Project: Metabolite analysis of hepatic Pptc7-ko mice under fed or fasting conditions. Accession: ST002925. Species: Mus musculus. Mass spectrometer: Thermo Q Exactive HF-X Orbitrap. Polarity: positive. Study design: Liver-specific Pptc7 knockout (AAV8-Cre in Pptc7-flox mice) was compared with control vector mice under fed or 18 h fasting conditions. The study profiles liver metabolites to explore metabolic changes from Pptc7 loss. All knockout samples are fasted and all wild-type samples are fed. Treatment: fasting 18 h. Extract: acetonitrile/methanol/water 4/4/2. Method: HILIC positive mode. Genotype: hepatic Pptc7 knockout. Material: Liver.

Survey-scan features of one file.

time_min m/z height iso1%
10.67 211.0120 1.5e6 -
10.67 126.0549 1.0e6 -
10.67 782.5673 9.8e5 -
10.67 98.0604 5.2e5 -
10.67 119.0897 4.5e5 -
10.67 97.0287 4.0e5 -
10.68 363.2199 1.3e6 -
10.68 937.1526 1.0e6 37
10.68 76.0219 6.8e5 -
10.68 386.0678 6.8e5 -
10.68 470.1433 5.5e5 -
10.68 288.1914 2.8e5 -
10.69 754.1569 1.4e6 18
10.69 247.1652 4.2e5 -
10.69 225.0533 3.7e5 -
10.69 535.1631 3.6e5 -
10.69 712.0915 3.2e5 -
10.70 306.0746 9.6e5 -
10.70 809.5214 9.6e5 61
10.70 308.4412 8.0e5 -
10.70 291.0639 7.8e5 -
10.70 177.0325 6.8e5 -
10.70 307.7364 6.2e5 -
10.70 245.0587 5.4e5 -
10.70 356.0751 3.3e5 -
10.70 561.2801 3.1e5 -
10.70 116.0166 2.8e5 -
10.71 233.0586 2.5e6 11
10.71 162.0217 1.4e6 -
10.71 146.6404 9.2e5 -
10.71 147.5141 9.1e5 -
10.71 76.0219 8.4e5 -
10.71 125.0710 8.1e5 -
10.71 306.7704 6.8e5 -
10.71 309.4191 6.2e5 -
10.71 142.0321 5.5e5 -
10.71 130.4139 4.6e5 -
10.71 129.6873 4.0e5 -
10.71 340.0805 3.1e5 -
10.72 100.0219 1.6e6 -
10.72 637.1564 8.9e5 41
10.72 290.0801 4.8e5 -
10.72 653.1209 4.6e5 -
10.72 322.0693 2.9e5 -
10.73 148.0735 3.5e6 6
10.73 102.0552 2.0e6 -
10.74 203.1387 2.9e6 9
10.74 131.0470 9.1e5 -
10.74 80.0500 6.1e5 -
10.74 302.0537 5.0e5 -
10.74 492.1065 3.3e5 -
10.74 590.2135 2.6e5 -
10.75 346.0464 1.6e6 -
10.75 790.1027 1.2e6 29
10.75 659.1376 6.7e5 -
10.75 352.0542 5.9e5 -
10.75 166.0530 4.6e5 -
10.75 613.1579 4.3e5 -
10.75 230.1131 3.8e5 -
10.75 331.2663 3.4e5 -
10.75 242.0631 3.1e5 -
10.75 334.1852 2.8e5 -
10.75 232.1540 2.7e5 -
10.76 169.0581 2.6e6 -
10.76 219.1337 2.8e5 -
10.77 205.0815 4.3e5 -
10.77 107.0606 3.5e5 -
10.77 185.0321 3.3e5 -
10.78 190.1182 2.6e6 7
10.78 275.1595 2.0e6 15
10.78 330.2630 1.8e6 -
10.78 133.0736 1.3e6 -
10.78 721.5055 9.1e5 46
10.78 173.0918 7.6e5 -
10.78 241.0484 5.9e5 -
10.78 255.0640 3.9e5 -
10.78 191.0399 3.8e5 -
10.78 791.5106 3.8e5 37
10.78 473.2635 2.9e5 -
10.79 100.0872 2.3e6 -
10.79 74.0970 1.3e6 -
10.79 318.5591 1.2e6 -
10.79 261.1261 7.4e5 -
10.79 212.1002 4.8e5 -
10.79 317.8286 4.3e5 -
10.79 146.0186 4.3e5 -
10.79 97.0764 3.2e5 -
10.79 708.5091 2.9e5 -
10.79 305.3028 2.9e5 -
10.79 620.0984 2.7e5 -
10.79 105.0425 1.7e6 -
10.79 144.9820 5.2e5 -
10.79 130.1589 4.4e5 -
10.79 665.4586 2.9e5 -
10.81 104.9925 7.9e5 -
10.81 260.0945 5.7e5 -
10.81 370.0973 5.4e5 -
10.81 576.0727 3.1e5 -
10.81 136.0480 3.0e5 -
10.81 340.1724 2.9e5 -
10.81 375.0521 2.9e5 -
10.81 169.9855 2.4e6 -
10.81 233.1127 1.9e6 13
10.81 292.1749 9.9e5 19
10.81 79.9902 4.7e5 -
10.81 211.0120 4.5e5 -
10.81 241.1066 3.8e5 -
10.81 474.1447 3.5e5 -
10.81 177.0390 3.4e5 -
10.81 240.0951 2.9e5 -
10.81 222.0046 2.6e5 -
10.82 218.1132 9.8e5 -
10.82 86.0605 8.2e5 -
10.82 128.0818 5.4e5 -
10.82 259.1170 3.8e5 -
10.83 396.1676 2.9e6 19
10.83 130.0609 2.3e6 -
10.83 261.1011 4.6e5 -
10.83 244.0747 4.0e5 -
10.84 163.0710 3.2e6 6
10.84 380.1544 3.0e6 -
10.84 317.8181 8.3e5 -
10.84 85.0287 8.0e5 -
10.84 394.1518 7.9e5 -
10.84 111.0919 4.5e5 -
10.84 605.0159 3.9e5 -
10.84 924.1987 3.7e5 -
10.84 192.0239 3.0e5 -
10.84 315.8067 2.7e5 -
10.85 347.1554 2.4e6 14
10.85 97.0287 1.9e6 9
10.85 381.1583 1.5e6 25
10.85 332.1558 7.9e5 -
10.85 147.9420 7.7e5 -
10.85 292.1207 7.2e5 -
10.85 611.0251 6.8e5 -
10.85 87.0557 5.8e5 -
10.85 150.0945 4.2e5 -
10.85 316.5393 3.8e5 -
10.85 305.1340 3.0e5 -
10.85 307.0322 2.9e5 -
10.85 874.1441 2.9e5 -
10.86 809.0103 1.5e6 28
10.86 642.0931 1.2e6 22
10.86 309.1287 9.0e5 -
10.86 699.1143 5.4e5 -
10.86 567.0616 4.9e5 -
10.86 345.1736 3.7e5 -
10.86 766.5146 2.8e5 -
10.86 116.0343 2.8e5 -
10.87 552.0619 1.7e6 15
10.87 331.1855 1.6e6 15
10.87 426.9906 1.2e6 -
10.87 810.5052 7.7e5 53
10.87 672.1036 3.5e5 -
10.87 150.0757 3.4e5 -
10.87 147.6207 2.9e5 -
10.87 304.1612 2.8e5 -
10.88 187.1074 3.4e6 10
10.88 144.1017 1.6e6 8
10.88 247.1283 9.8e5 -
10.88 147.6192 5.0e5 -
10.88 148.5020 4.9e5 -
10.88 700.0976 3.3e5 -
10.88 227.0658 2.7e5 -
10.89 175.0823 3.5e6 -
10.89 88.0761 2.1e6 -
10.89 149.0573 1.0e6 -
10.89 85.0288 8.0e5 -
10.89 189.0866 7.3e5 -
10.89 131.0338 6.8e5 -
10.89 172.0794 5.9e5 -
10.89 270.0636 5.2e5 -
10.89 172.0602 2.9e5 -
10.90 318.1808 1.9e6 -
10.90 315.1292 6.5e5 -
10.90 189.1231 3.9e5 -
10.90 226.0373 3.4e5 -
10.91 272.0794 8.2e5 -
10.91 256.0923 6.9e5 -
10.91 172.0713 6.3e5 -
10.91 260.1601 5.9e5 -
10.91 328.1384 5.6e5 -
10.91 305.1270 5.0e5 -
10.91 249.1076 4.8e5 -
10.91 337.0789 4.1e5 -
10.91 300.1186 3.9e5 -
10.91 294.1365 3.2e5 -
10.92 686.0974 3.4e6 23
10.92 234.0870 2.5e6 12
10.92 154.1336 1.6e6 10
10.92 291.1544 1.1e6 -
10.92 542.0678 9.4e5 -
10.92 95.0607 4.7e5 -
10.92 99.0556 4.7e5 -
10.92 74.0242 3.4e5 -
10.92 724.0822 3.0e5 -
10.92 124.0869 3.3e6 8
10.92 88.0398 2.3e6 5
10.92 76.0762 8.5e5 -
